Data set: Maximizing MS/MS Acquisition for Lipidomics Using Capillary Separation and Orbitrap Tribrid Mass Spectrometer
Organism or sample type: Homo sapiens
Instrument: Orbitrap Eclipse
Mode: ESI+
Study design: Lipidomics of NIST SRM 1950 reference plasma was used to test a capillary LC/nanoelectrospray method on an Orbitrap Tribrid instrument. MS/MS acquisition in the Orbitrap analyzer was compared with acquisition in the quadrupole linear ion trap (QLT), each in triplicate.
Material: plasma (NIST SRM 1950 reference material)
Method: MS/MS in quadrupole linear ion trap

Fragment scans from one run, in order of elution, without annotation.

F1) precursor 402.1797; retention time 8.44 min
80.9361[87]  91.0560[49]  99.0491[100]  100.0310[48]  123.0650[58]  208.8961[46]  217.0131[46]  221.0190[55]  222.0621[57]  224.9870[76]  225.9541[90]  239.1020[47]  240.0310[60]  296.1320[59]

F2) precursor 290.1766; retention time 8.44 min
57.9090[16]  80.9530[59]  102.0571[55]  123.0500[73]  143.0000[31]  144.9990[43]  147.9830[82]  149.0200[83]  162.0491[19]  166.0930[46]  167.0170[40]  168.0540[100]  169.0981[19]  202.1111[77]

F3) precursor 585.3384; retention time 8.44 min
83.9960[16]  102.1001[89]  166.0831[11]  184.0421[58]  202.0591[79]  216.1250[100]  284.1461[96]  302.3080[19]  331.0650[12]  371.2260[87]  385.1981[48]  402.1530[22]  467.3510[11]  485.3860[41]

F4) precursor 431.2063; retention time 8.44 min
80.9710[9]  91.0210[71]  99.0011[27]  119.0411[39]  123.1021[21]  124.1090[12]  135.0140[22]  158.8710[100]  208.9411[7]  216.1890[90]  217.1181[69]  226.9151[76]  360.9150[8]  373.0300[7]

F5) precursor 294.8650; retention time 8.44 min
56.9841[4]  73.0270[12]  81.0981[13]  84.1060[6]  91.0461[100]  102.1151[15]  123.1100[20]  143.0600[14]  145.0710[5]  158.9021[29]  202.1700[17]  216.0520[10]  225.0370[60]  226.9931[14]

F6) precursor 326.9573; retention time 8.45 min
64.9390[19]  80.9430[84]  82.8960[30]  99.0100[100]  123.0730[12]  143.0380[17]  175.0060[12]  188.9391[14]  190.9980[64]  209.0270[19]  230.9640[14]  233.0400[19]  250.9760[20]  269.0551[27]

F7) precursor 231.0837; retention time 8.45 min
56.9980[15]  62.9140[16]  64.9090[100]  80.9570[88]  82.9820[32]  104.9650[99]  119.1381[16]  134.9871[14]  156.9561[16]  161.0980[14]  162.9880[42]  185.1201[15]  203.1010[21]  213.0511[27]

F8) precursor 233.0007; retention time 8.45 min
56.9330[37]  58.9980[30]  62.9411[21]  82.9280[40]  96.9641[100]  104.9840[57]  107.0641[23]  133.1460[32]  152.8871[26]  174.8900[21]  176.8550[27]  191.1161[25]  205.0820[22]  214.9250[56]

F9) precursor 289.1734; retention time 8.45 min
64.9510[6]  80.9201[15]  87.9750[9]  90.9660[100]  99.0110[7]  105.0270[9]  148.0990[62]  166.0441[47]  168.9340[18]  186.9921[7]  189.1480[6]  220.8190[14]  228.9991[6]  230.8090[6]

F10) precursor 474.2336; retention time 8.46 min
80.9690[7]  84.0820[4]  102.0420[7]  115.0100[4]  123.0171[31]  133.9830[4]  158.9820[7]  164.9221[4]  176.1030[6]  203.0501[4]  216.1530[100]  220.1260[3]  242.0650[4]  260.1040[60]

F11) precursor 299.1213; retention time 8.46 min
80.8951[16]  82.9660[7]  90.9861[7]  105.0510[17]  117.0270[8]  123.0780[6]  135.0350[5]  162.9651[10]  164.0480[5]  165.0421[18]  231.0300[4]  241.0900[4]  281.1240[100]  299.1220[41]

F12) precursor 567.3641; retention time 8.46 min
81.0570[4]  84.1081[8]  123.0780[14]  166.1281[12]  202.1360[16]  216.1920[12]  271.1240[4]  284.2271[32]  285.1360[10]  353.1620[5]  367.2610[4]  402.1110[5]  485.3670[100]  509.0630[6]

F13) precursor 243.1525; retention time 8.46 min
43.9320[7]  57.0111[18]  62.0371[12]  81.0670[24]  84.0770[12]  84.9980[14]  102.1011[100]  102.9640[11]  123.1441[36]  143.0560[35]  145.0360[13]  184.9130[7]  193.1600[16]  202.0350[26]

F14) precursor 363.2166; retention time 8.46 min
57.0530[7]  80.9770[8]  90.9810[100]  121.0331[6]  123.1670[5]  135.0090[6]  148.9380[17]  158.9821[61]  227.0201[12]  251.0800[4]  267.0561[4]  269.1220[5]  313.1250[4]  327.2150[5]

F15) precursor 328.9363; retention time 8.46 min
81.0220[73]  82.9191[22]  99.0030[75]  123.0640[25]  134.9510[100]  143.0060[18]  144.9940[13]  162.9191[24]  197.0820[13]  202.1130[13]  203.0251[94]  243.0220[14]  255.0740[16]  270.9620[48]

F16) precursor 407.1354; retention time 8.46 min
80.9641[21]  82.9350[9]  90.9570[12]  134.9790[60]  144.9950[9]  203.0430[24]  220.9390[9]  230.9710[11]  270.9041[26]  288.9320[18]  291.0030[9]  338.9561[14]  348.9950[13]  407.1331[100]

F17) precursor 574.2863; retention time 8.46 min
81.0821[6]  99.0870[6]  123.0670[35]  145.0200[6]  159.0070[24]  175.9860[14]  216.0760[100]  360.1040[67]  360.4131[42]  369.9840[5]  387.9970[5]  399.1451[7]  433.1131[7]  437.9741[8]

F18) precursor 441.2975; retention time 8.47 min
80.9650[14]  98.9760[37]  102.1180[12]  119.0981[4]  123.0760[9]  140.0870[8]  184.1871[7]  202.9790[4]  216.0560[4]  315.0710[7]  341.2230[7]  352.0630[14]  383.1720[5]  441.2970[100]

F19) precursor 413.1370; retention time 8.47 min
80.9721[100]  82.9760[77]  90.9940[78]  101.9761[24]  122.9960[20]  140.8870[22]  158.9350[31]  209.0340[17]  216.9650[64]  218.9230[68]  226.9570[22]  233.0741[34]  301.1031[26]  354.9041[18]

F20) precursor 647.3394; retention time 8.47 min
81.0080[8]  84.1111[5]  123.1451[15]  201.9930[6]  216.1190[100]  242.0880[9]  255.0880[6]  298.0240[5]  386.1511[7]  433.1711[47]  447.0540[5]  453.0740[9]  467.0600[6]  647.3320[92]

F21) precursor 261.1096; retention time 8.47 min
56.9740[4]  80.9031[100]  82.9471[14]  105.0060[4]  133.0240[3]  135.0260[67]  142.9510[3]  144.9790[5]  176.9910[5]  200.9260[4]  203.1210[11]  219.0560[4]  242.9300[3]  261.1090[40]

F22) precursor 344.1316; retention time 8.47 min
80.9510[13]  87.0181[5]  90.9820[5]  102.1340[6]  123.0920[21]  133.1070[6]  143.0090[5]  144.0880[27]  163.9740[12]  203.0961[100]  216.0250[6]  222.1000[5]  225.7830[5]  327.1051[6]

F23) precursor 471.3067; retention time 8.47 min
80.9640[14]  102.0851[35]  103.1210[14]  133.0910[11]  158.9430[7]  162.0491[8]  175.9651[8]  216.1210[100]  258.1280[82]  325.1821[9]  332.1011[7]  372.1211[27]  372.6711[8]  390.2090[9]

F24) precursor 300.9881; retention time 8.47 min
80.9901[34]  86.0990[100]  87.0950[48]  102.0790[34]  104.9850[39]  123.0670[62]  124.1170[42]  143.1380[32]  184.9010[35]  202.0840[31]  216.0831[42]  242.0180[31]  242.8880[46]  283.0771[29]

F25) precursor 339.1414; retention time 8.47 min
80.9420[36]  82.9221[24]  90.9810[51]  105.0311[30]  135.0081[88]  143.0020[12]  144.9660[28]  158.9431[27]  172.9300[29]  203.0220[100]  221.0210[17]  222.9990[15]  242.9600[13]  270.9120[47]

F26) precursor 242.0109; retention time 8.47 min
57.0381[15]  58.0040[14]  86.0281[78]  101.0060[23]  114.1180[27]  123.1131[18]  126.0740[59]  157.9370[100]  159.9680[40]  167.9700[44]  175.9420[41]  213.9490[18]  216.0280[97]  224.1300[17]

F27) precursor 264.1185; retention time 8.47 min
57.9990[8]  80.9770[7]  82.9030[4]  102.0310[5]  123.1360[4]  144.0970[5]  204.0350[52]  206.0670[7]  222.0950[100]  245.9510[5]  247.0611[4]

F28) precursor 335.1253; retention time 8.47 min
80.9460[60]  82.9761[28]  85.0441[23]  97.1221[51]  101.0441[21]  123.1340[52]  144.1760[29]  159.8730[23]  162.0540[50]  182.1110[25]  200.0061[69]  202.1120[35]  210.0490[100]  214.0921[20]

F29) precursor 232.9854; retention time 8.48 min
56.9821[32]  81.0680[23]  82.9921[36]  96.9490[100]  104.9590[78]  107.0320[22]  121.0510[24]  133.0850[25]  152.8920[36]  173.1061[21]  174.9651[33]  176.9380[41]  205.0630[24]  215.1010[67]

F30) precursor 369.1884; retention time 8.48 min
90.9510[9]  97.0080[7]  105.0380[14]  148.9780[91]  166.9910[87]  175.0520[10]  225.0401[8]  230.9830[10]  232.9640[13]  281.0161[20]  283.0410[7]  299.0570[100]  300.8480[9]  327.1500[50]

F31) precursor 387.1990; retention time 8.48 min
80.9400[79]  91.0120[25]  101.9870[27]  123.0590[35]  134.9061[100]  143.1310[55]  183.0880[30]  190.9350[39]  223.1020[26]  224.9700[39]  227.0730[70]  255.1120[51]  270.9171[52]  329.0920[36]

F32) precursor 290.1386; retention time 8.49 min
81.0920[59]  84.0660[30]  102.0861[45]  105.0680[14]  123.0581[63]  143.0970[26]  145.0570[32]  148.0571[13]  149.1150[19]  164.0010[13]  168.0901[100]  168.9200[16]  193.1980[14]  202.1490[84]

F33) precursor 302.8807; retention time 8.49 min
80.9190[25]  90.9420[27]  98.9010[12]  102.0680[39]  103.1080[19]  123.0311[11]  166.9400[29]  174.9660[12]  176.9900[16]  184.9360[21]  186.9611[14]  234.9490[22]  242.9931[24]  244.8920[100]

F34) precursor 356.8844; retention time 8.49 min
80.9230[61]  90.9720[100]  105.0110[28]  123.0930[50]  143.1120[76]  159.0340[28]  202.1140[33]  216.0591[66]  220.8820[88]  231.0260[19]  240.9490[23]  250.1741[45]  288.9560[31]  298.9120[32]

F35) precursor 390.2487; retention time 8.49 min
81.0380[23]  84.0300[14]  102.1301[100]  123.0970[48]  124.0830[13]  184.0761[23]  189.1430[14]  202.1150[32]  210.0740[14]  246.1631[33]  249.0871[17]  249.9321[19]  290.1560[51]  355.0960[18]

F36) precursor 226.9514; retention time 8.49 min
54.9930[30]  73.0441[6]  83.1021[15]  90.9361[100]

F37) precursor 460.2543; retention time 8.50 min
80.9860[22]  102.0410[30]  123.0691[66]  124.1541[25]  148.9620[22]  159.0270[26]  189.1100[21]  216.0970[100]  217.1160[84]  226.9810[21]  246.1090[85]  247.0740[97]  255.0890[36]  361.0381[38]

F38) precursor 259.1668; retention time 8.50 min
56.9500[15]  57.9110[22]  80.9631[100]  82.9581[74]  100.9411[26]  111.0680[15]  142.8520[19]  158.9700[20]  174.9981[14]  190.9580[49]  199.0000[15]  201.0270[16]  214.9870[24]  241.0220[24]

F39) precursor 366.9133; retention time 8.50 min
80.9911[100]  82.9470[32]  90.9320[49]  104.9501[75]  134.9250[60]  191.0270[92]  203.0491[34]  225.9881[42]  230.9930[34]  240.9460[61]  243.9880[66]  248.9290[87]  270.9370[48]  306.9431[51]

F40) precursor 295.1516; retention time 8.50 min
56.9790[6]  73.0461[16]  81.0490[12]  84.0680[6]  91.0370[100]  102.1021[14]  123.0890[19]  143.0491[10]  144.9720[6]  158.9120[26]  202.1060[16]  216.1591[11]  225.0101[71]  226.9841[16]

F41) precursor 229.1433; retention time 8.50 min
54.9110[31]  69.0340[27]  80.9550[40]  82.9550[24]  88.0321[22]  90.9360[25]  95.0111[25]  100.0260[100]  108.0260[22]  109.0971[20]  114.1060[19]  114.9810[21]  123.0670[21]  150.9910[24]

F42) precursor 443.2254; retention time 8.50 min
82.9560[23]  91.0070[18]  102.0810[20]  123.0960[32]  149.0000[30]  166.9760[20]  191.0160[23]  221.1030[61]  238.9450[100]  249.0960[49]  285.0780[18]  299.0630[22]  307.0321[20]  385.1640[19]

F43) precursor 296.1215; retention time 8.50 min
72.9841[20]  74.0250[8]  80.9780[7]  90.9770[45]  91.9980[17]  159.9221[16]  210.0490[13]  216.1051[10]  225.0560[46]  226.0361[100]  226.9850[19]  227.7981[7]  228.1930[11]  253.0851[23]

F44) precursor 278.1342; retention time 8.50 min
57.9811[56]  59.9460[39]  83.9810[17]  114.9110[25]  123.0841[39]  140.1310[19]  161.8831[25]  171.0570[25]  202.1280[33]  204.0230[100]  206.0100[26]  210.0010[41]  222.0260[93]  236.1791[23]

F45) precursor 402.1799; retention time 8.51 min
80.9560[100]  90.9960[23]  123.0440[59]  134.9570[37]  143.0750[26]  149.0620[31]  196.9830[48]  206.9260[43]  216.9780[29]  235.0630[31]  264.7920[25]  333.0540[28]  342.9310[23]  353.1711[22]

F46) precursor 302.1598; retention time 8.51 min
58.0591[12]  61.9410[9]  81.0310[9]  84.0090[4]  85.0920[5]  86.0810[4]  99.0240[7]  102.0480[100]  123.1480[43]  128.1250[5]  145.0090[4]  161.9890[10]  176.0520[9]  202.1391[30]

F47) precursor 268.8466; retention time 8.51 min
54.9201[19]  56.9860[9]  64.9230[10]  80.9120[100]  82.9380[48]  88.9370[13]  90.8990[12]  99.0431[64]  133.0300[15]  142.9400[14]  180.9810[9]  188.9820[78]  208.9540[13]  211.0950[11]

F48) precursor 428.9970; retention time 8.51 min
80.9820[68]  90.9990[44]  98.9150[94]  105.0471[59]  123.0390[30]  135.0000[34]  208.9320[39]  232.9091[29]  240.9570[58]  244.9700[28]  249.0100[42]  254.9471[38]  292.8930[42]  358.9370[100]

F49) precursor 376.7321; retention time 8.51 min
80.8901[100]  82.9181[16]  91.0061[19]  105.0551[19]  123.1661[11]  135.0240[25]  142.9871[9]  158.9310[9]  191.0020[13]  202.1091[8]  203.0921[8]  240.8050[13]  258.9070[9]  298.9520[9]

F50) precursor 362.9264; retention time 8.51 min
80.9710[33]  90.9620[100]  96.9560[14]  102.0770[15]  119.9710[20]  123.0691[19]  148.9731[17]  158.8100[50]  159.9180[47]  176.0070[20]  216.1840[16]  228.1040[15]  303.8800[16]  306.0881[17]

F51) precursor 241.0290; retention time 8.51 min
57.0471[16]  60.9380[9]  69.0000[10]  80.9540[16]  82.9940[12]  85.0260[8]  90.9631[26]  100.0580[14]  104.9290[60]  109.0680[8]  121.0381[11]  198.9601[14]  223.0031[19]  241.0320[100]

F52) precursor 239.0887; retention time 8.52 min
56.9631[26]  73.0051[38]  80.8921[21]  82.9830[17]  89.0421[42]  90.9830[100]  95.0690[23]  105.0370[36]  109.1350[18]  111.0050[21]  123.1040[34]  133.0950[21]  162.9581[15]  221.0891[100]

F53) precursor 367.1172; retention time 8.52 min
80.9870[73]  90.9830[54]  105.0490[78]  134.9440[49]  187.0510[48]  191.0611[89]  203.0311[64]  225.9630[51]  230.9760[35]  240.9590[36]  244.0130[100]  248.9910[89]  270.9810[44]  298.9390[35]

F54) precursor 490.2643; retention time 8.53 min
98.9930[14]  102.0141[71]  123.1110[45]  124.0730[9]  160.0621[10]  176.0381[14]  184.2320[13]  188.8791[9]  189.2200[13]  246.1400[100]  256.7531[17]  390.2691[20]  416.0410[10]  419.3371[12]

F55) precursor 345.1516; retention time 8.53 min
80.9520[49]  82.9770[37]  90.9871[29]  102.1150[15]  123.0400[12]  140.9971[7]  188.9830[14]  203.0590[7]  203.9860[38]  209.0040[7]  218.9590[8]  222.0591[100]  285.0670[7]  287.1490[13]

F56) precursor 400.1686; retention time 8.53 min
80.9590[22]  88.0070[15]  123.0680[22]  142.9780[20]  162.0141[28]  184.0060[14]  202.0490[12]  213.0880[12]  221.0611[100]  225.9901[20]  258.9610[20]  269.0530[39]  276.9250[13]  352.2740[89]

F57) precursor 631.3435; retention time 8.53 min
102.0630[34]  123.1310[52]  124.0901[57]  202.0281[47]  216.1140[100]  313.9440[33]  314.2650[32]  371.2600[75]  387.1461[26]  416.3021[35]  417.2180[62]  442.1581[92]  498.1680[35]  498.5530[33]

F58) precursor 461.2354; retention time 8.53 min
102.0540[24]  123.1291[63]  124.1450[27]  133.0611[26]  149.0540[28]  159.0360[25]  216.1810[100]  217.0531[75]  224.9520[25]  246.0860[66]  247.1470[100]  286.9320[22]  361.0500[30]  361.4190[23]

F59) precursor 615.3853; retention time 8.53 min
81.0310[18]  102.0610[33]  123.0121[42]  124.1300[14]  184.1171[18]  216.1671[100]  246.1070[21]  298.0110[15]  314.1670[20]  357.1500[21]  371.1580[57]  401.2450[74]  475.3340[12]  515.3350[32]

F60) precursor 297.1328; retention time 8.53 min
57.0750[32]  64.9120[31]  73.0031[22]  78.9931[45]  80.9471[80]  83.0590[27]  90.9700[55]  133.0311[49]  161.0570[42]  170.9371[25]  225.0040[39]  225.9810[16]  227.0630[100]  228.9760[18]

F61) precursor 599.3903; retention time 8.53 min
84.0840[9]  102.1141[36]  123.0900[24]  166.1420[12]  184.1171[84]  202.1230[9]  216.0721[79]  285.2010[11]  298.1601[100]  298.7430[5]  302.1360[15]  385.2630[51]  467.2150[5]  499.3030[25]

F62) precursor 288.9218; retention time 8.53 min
64.9400[9]  80.9430[20]  82.9360[8]  87.9760[10]  90.9311[100]  99.0220[7]  104.9900[14]  148.1210[74]  166.0011[45]  168.9240[15]  186.8780[6]  189.0630[7]  220.9850[15]  230.9860[10]

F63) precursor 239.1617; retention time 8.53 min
56.9980[30]  73.0541[44]  81.0470[25]  83.1160[21]  89.0070[66]  91.0470[100]  105.1340[37]  109.0881[26]  111.1070[18]  121.0230[24]  123.0150[35]  133.1590[20]  165.0410[22]  221.0760[97]

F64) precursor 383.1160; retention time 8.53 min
80.9031[12]  82.8890[5]  122.9540[5]  126.0701[5]  134.9611[10]  188.9700[5]  203.0891[100]  215.9861[5]  242.0121[21]  246.9120[7]  259.9710[5]  266.9750[6]  323.0360[4]  324.9831[6]

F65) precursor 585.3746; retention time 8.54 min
80.9390[10]  84.0450[9]  102.0490[70]  123.0581[40]  184.1210[53]  202.0630[56]  216.1750[100]  284.2231[77]  302.2280[14]  324.3130[16]  371.2240[56]  385.3610[44]  467.3080[13]  485.3181[44]

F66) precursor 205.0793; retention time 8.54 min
86.0041[4]  100.0360[17]  147.0990[6]  148.0440[6]  149.9390[5]  164.0110[35]  164.9951[100]  167.9810[6]

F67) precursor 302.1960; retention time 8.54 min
81.0470[34]  90.9400[30]  99.0510[22]  102.1111[93]  103.0820[62]  123.0301[49]  124.1370[34]  166.9751[36]  177.0270[41]  202.0550[22]  234.9370[23]  243.1050[30]  244.8510[100]  285.0381[27]

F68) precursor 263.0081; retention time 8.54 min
64.8980[8]  80.8931[85]  82.9921[85]  95.1230[12]  123.1150[14]  134.9841[71]  144.9671[15]  146.9000[9]  162.9500[18]  163.9460[9]  164.9860[14]  203.0300[47]  221.1021[100]  245.1871[13]

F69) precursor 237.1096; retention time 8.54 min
57.0060[30]  90.9710[73]  94.9770[48]  107.0530[34]  119.0891[27]  121.0360[41]  135.1091[31]  137.0260[32]  141.0361[30]  177.0570[38]  179.0580[38]  191.1880[31]  219.1500[54]  220.0370[100]

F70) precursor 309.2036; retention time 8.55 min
58.9201[100]  81.0120[39]  90.9850[52]  105.0031[100]  123.1151[61]  135.0661[59]  143.0730[25]  145.0290[22]  172.9510[29]  191.0101[51]  202.0741[33]  240.9430[26]  249.0860[40]  250.9830[19]

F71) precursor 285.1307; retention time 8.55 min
56.9930[5]  67.0661[4]  80.9110[100]  82.9800[4]  84.0860[6]  87.9230[3]  90.9341[31]  98.9601[4]  123.0171[6]  148.9220[7]  158.9040[5]  216.9250[5]  243.0150[4]  269.0410[5]

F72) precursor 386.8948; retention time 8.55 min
80.9560[73]  82.9630[17]  91.0760[14]  123.0710[20]  134.9550[100]  143.1221[15]  183.0161[13]  191.1380[17]  225.0220[13]  226.9131[18]  251.0610[16]  270.9390[39]  282.9910[16]  329.0150[23]

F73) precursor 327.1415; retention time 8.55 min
64.8850[16]  80.9560[48]  82.9410[19]  98.9601[100]  123.0640[23]  174.8981[17]  188.9160[21]  191.0250[59]  208.9740[14]  230.8660[12]  233.0000[22]  267.0561[12]  269.0080[18]  309.1100[16]

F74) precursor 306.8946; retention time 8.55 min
64.8840[22]  82.9460[17]  90.9940[100]  121.0510[32]  134.9240[21]  148.8701[14]  168.8970[17]  170.9510[57]  186.9850[15]  191.0730[79]  212.9290[16]  246.9990[34]  248.9610[100]  289.0370[30]

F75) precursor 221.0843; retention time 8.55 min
56.9870[5]  73.1031[23]  75.0061[10]  83.0100[6]  91.0800[21]  93.0840[11]  95.0571[7]  121.1111[7]  149.0480[100]  162.9891[6]  177.0210[10]  204.8990[6]  205.2061[8]  209.0260[5]

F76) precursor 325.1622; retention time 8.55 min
56.9140[30]  80.9071[100]  82.9820[57]  90.9560[22]  123.0920[37]  134.9601[25]  148.9640[28]  165.0211[24]  188.9881[48]  197.0310[29]  198.9100[24]  207.0240[27]  256.9500[28]  266.9290[61]

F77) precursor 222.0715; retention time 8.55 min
72.9951[19]  74.0380[10]  80.9090[4]  91.0080[24]  92.0400[11]  164.0010[3]  165.9330[5]  204.0760[100]

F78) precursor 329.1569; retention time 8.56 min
80.9830[60]  82.9820[14]  98.9591[96]  123.1210[30]  134.8911[86]  137.0871[14]  162.8710[16]  183.0200[21]  197.0100[18]  202.9861[100]  220.9980[15]  240.1190[14]  255.1351[24]  270.9270[33]

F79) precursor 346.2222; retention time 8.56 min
80.9590[49]  90.9640[26]  102.0500[100]  103.0000[37]  124.0440[30]  142.9731[24]  145.1321[17]  224.0361[94]  230.9731[19]  246.0551[41]  247.0571[77]  279.0301[20]  286.9570[17]  289.0691[34]

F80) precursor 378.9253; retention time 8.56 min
80.9741[100]  82.9150[44]  123.0891[15]  135.0310[32]  143.0960[21]  159.0230[11]  174.9711[15]  184.8810[16]  198.8620[13]  202.0930[12]  203.0701[14]  216.1380[16]  272.1090[11]  320.9810[29]

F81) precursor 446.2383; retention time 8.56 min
73.0710[20]  91.0601[11]  99.1130[100]  101.9970[16]  123.1360[12]  149.0861[12]  166.9821[10]  202.0370[15]  203.0860[10]  204.1371[9]  246.1400[11]  346.2410[11]  358.9950[14]  359.9670[64]

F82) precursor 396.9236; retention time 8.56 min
80.9341[48]  82.9331[17]  135.0060[100]  144.9540[14]  203.0540[46]  216.9971[12]  220.9901[21]  222.9510[15]  260.9301[13]  270.9020[28]  278.9310[14]  282.9630[11]  329.1040[18]  339.0200[16]

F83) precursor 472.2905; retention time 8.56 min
85.0951[6]  101.0530[7]  102.0530[46]  103.0900[10]  123.0611[48]  133.0850[10]  176.0870[10]  210.1400[9]  216.1820[83]  228.1180[8]  258.1950[100]  332.1470[8]  371.2030[9]  372.1840[23]

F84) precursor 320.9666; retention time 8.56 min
80.9331[77]  82.9311[44]  99.0210[27]  123.0760[12]  134.9171[61]  140.8710[15]  145.0491[20]  146.8611[11]  184.9500[41]  202.0670[12]  202.9880[100]  205.0670[13]  253.0150[14]  262.9490[11]

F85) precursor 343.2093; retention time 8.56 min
81.0110[14]  87.0320[5]  89.0190[7]  102.0701[8]  133.1151[7]  144.1040[30]  159.0490[5]  163.0370[5]  163.9650[11]  193.1391[5]  202.0850[9]  203.0500[100]  225.9650[7]  327.1620[7]

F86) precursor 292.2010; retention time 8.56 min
68.9890[27]  81.0161[74]  82.9480[53]  102.1230[40]  123.0840[61]  143.0590[25]  159.1071[28]  176.0500[100]  184.0831[25]  185.1270[43]  202.1790[73]  216.0301[36]  249.9630[26]  274.0070[29]

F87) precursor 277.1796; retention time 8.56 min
57.9971[36]  60.0241[35]  80.9201[25]  97.0880[12]  115.0260[17]  123.1620[42]  162.0011[17]  171.1190[18]  202.0200[21]  204.0760[88]  206.0591[37]  209.9650[18]  222.0610[100]  236.1910[29]

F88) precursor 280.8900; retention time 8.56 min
60.9440[18]  80.9360[75]  82.9230[100]  91.0301[60]  105.0240[27]  117.0910[34]  144.9870[86]  162.9660[23]  165.0791[22]  174.8660[24]  221.0370[40]  222.9360[93]  244.7570[18]  267.0091[41]

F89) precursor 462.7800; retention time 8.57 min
80.9270[100]  82.9830[34]  190.9940[41]  201.0051[43]  208.8130[37]  216.9030[31]  268.9620[36]  286.9570[28]  288.9860[32]  326.9990[27]  345.0260[29]  346.8630[25]  360.0721[70]  430.0400[30]

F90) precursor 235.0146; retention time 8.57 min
56.9320[100]  81.0810[11]  86.0981[14]  90.9721[6]  95.0660[9]  98.9851[6]  102.1370[15]  107.0651[6]  123.0611[19]  137.0510[5]  174.9191[6]  177.0580[8]  179.0901[96]  217.1841[8]

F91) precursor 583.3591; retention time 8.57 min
102.0721[31]  123.1430[51]  166.1470[20]  168.1180[20]  202.0230[26]  216.1140[100]  298.2370[53]  334.7271[13]  369.2760[90]  375.8620[25]  432.8091[18]  476.2080[28]  485.3070[14]  524.9870[14]
